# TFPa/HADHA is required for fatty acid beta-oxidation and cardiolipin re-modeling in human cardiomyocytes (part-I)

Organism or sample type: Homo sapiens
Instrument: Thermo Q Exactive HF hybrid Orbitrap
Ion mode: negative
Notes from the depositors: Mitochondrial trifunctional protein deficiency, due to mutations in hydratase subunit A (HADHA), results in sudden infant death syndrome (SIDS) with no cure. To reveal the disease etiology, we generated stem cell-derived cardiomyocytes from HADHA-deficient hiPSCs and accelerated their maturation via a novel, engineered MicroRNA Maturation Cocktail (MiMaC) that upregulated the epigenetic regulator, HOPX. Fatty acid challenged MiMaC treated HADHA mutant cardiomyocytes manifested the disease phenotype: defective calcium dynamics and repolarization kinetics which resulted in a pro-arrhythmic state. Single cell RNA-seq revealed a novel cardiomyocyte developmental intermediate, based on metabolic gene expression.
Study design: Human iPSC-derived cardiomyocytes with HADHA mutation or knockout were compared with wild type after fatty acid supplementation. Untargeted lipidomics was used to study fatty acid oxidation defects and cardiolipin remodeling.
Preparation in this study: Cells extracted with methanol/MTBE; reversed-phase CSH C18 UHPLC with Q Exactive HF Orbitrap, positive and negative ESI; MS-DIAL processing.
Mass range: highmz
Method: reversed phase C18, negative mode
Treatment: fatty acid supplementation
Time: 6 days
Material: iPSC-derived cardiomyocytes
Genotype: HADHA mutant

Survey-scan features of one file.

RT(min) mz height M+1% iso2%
8.37 1521.9800 7.2e5 96 51
8.39 1474.9821 4.9e6 - -
8.39 1499.9957 2.4e6 - -
8.39 1502.0047 1.1e6 34 -
8.39 1461.9883 1.7e5 100 -
8.41 1445.9466 4.4e6 89 -
8.41 1527.9475 5.1e5 87 -
8.41 1503.9054 2.9e5 102 63
8.41 1513.9329 1.8e5 88 42
8.41 1609.9584 1.5e5 81 50
8.42 1423.9658 1.7e7 87 42
8.42 1467.9277 1.9e5 - -
8.42 1508.9381 1.6e5 87 46
8.43 1521.9643 2.5e5 - -
8.46 1471.9615 1.3e7 91 58
8.46 1454.9954 7.4e5 - -
8.46 1547.9468 6.7e5 79 49
8.46 1449.7663 6.0e5 - -
8.46 1539.9458 4.4e5 - -
8.46 1629.9448 1.9e5 - -
8.46 1526.0080 1.8e5 103 -
8.47 1451.7707 2.4e5 - -
8.47 1551.9207 1.8e5 - -
8.47 1450.7069 1.7e5 - -
8.48 1451.1991 5.0e5 38 -
8.48 1470.4614 2.3e5 - -
8.48 1449.7048 1.9e5 267 -
8.48 1550.9079 1.8e5 - -
8.49 1449.9804 8.2e7 89 43
8.49 1468.9516 2.1e5 183 -
8.49 1455.9927 1.9e5 - -
8.49 1450.2566 1.8e5 268 -
8.49 1434.9597 1.3e5 - -
8.52 1553.9661 1.0e6 96 -
8.52 1450.1524 3.4e5 74 -
8.52 1488.9268 2.2e5 - -
8.52 1621.9589 1.8e5 - -
8.52 1636.9666 1.7e5 - -
8.52 1450.7071 1.3e5 - -
8.53 1540.9554 3.4e5 71 -
8.53 1555.9622 6.5e5 - -
8.53 1556.9412 6.0e5 68 -
8.53 1529.9193 5.3e5 96 87
8.53 1534.9508 3.1e5 94 41
8.53 1493.9406 3.1e5 106 -
8.53 1487.9228 2.4e5 - -
8.53 1635.9659 2.3e5 - -
8.53 1630.9553 2.2e5 50 -
8.53 1622.9559 1.8e5 - -
8.54 1411.9656 1.8e5 95 -
8.54 1575.9639 1.3e5 - -
8.58 1475.9960 1.4e7 92 44
8.58 1497.9774 4.1e6 90 49
8.58 1579.9826 4.8e5 100 59
8.58 1582.9590 3.1e5 70 37
8.58 1573.9680 2.1e5 89 -
8.58 1558.9374 1.9e5 54 -
8.58 1519.9582 1.8e5 99 -
8.58 1560.9707 1.7e5 79 42
8.58 1565.9636 1.6e5 88 42
8.58 1661.9910 1.5e5 86 -
8.62 1437.9814 5.7e5 93 42
8.62 1459.9657 2.1e5 83 -
8.68 1523.9945 9.4e5 93 48
8.68 1465.0027 1.9e5 49 17
8.68 1373.9494 1.6e5 74 -
8.68 1502.0126 2.8e6 93 46
8.70 1463.9989 2.1e5 - -
8.71 1399.9650 8.8e5 88 40
8.71 1421.9480 3.1e5 79 -
8.73 1529.9514 1.3e5 114 -
8.76 1425.9816 5.4e6 87 42
8.76 1447.9629 1.4e6 90 -
8.77 1528.0261 2.7e5 108 -
8.80 1451.9965 3.5e7 89 43
8.80 1473.9775 8.1e6 87 50
8.80 1555.9822 7.8e5 94 -
8.80 1532.9390 4.2e5 - -
8.80 1549.9631 3.7e5 - -
8.80 1541.9641 2.8e5 89 54
8.80 1452.2108 2.4e5 - -
8.80 1496.9641 2.4e5 - -
8.80 1451.7821 2.3e5 82 42
8.80 1534.9322 2.1e5 - -
8.80 1637.9901 2.0e5 - -
8.80 1632.9714 1.6e5 - -
8.80 1490.9410 1.4e5 - -
8.82 1453.2166 1.8e5 - -
8.82 1537.9756 2.0e5 - -
8.83 1550.9646 3.2e5 54 -
8.83 1631.9701 1.5e5 - -
8.83 1533.9351 3.4e5 - -
8.83 1495.9605 2.8e5 - -
8.83 1558.9597 4.9e5 72 37
8.83 1531.9360 4.4e5 - -
8.83 1557.9804 4.4e5 - -
8.83 1536.9700 2.3e5 - -
8.83 1638.9944 1.8e5 70 -
8.83 1577.9703 1.4e5 84 -
8.83 1623.9678 1.3e5 102 64
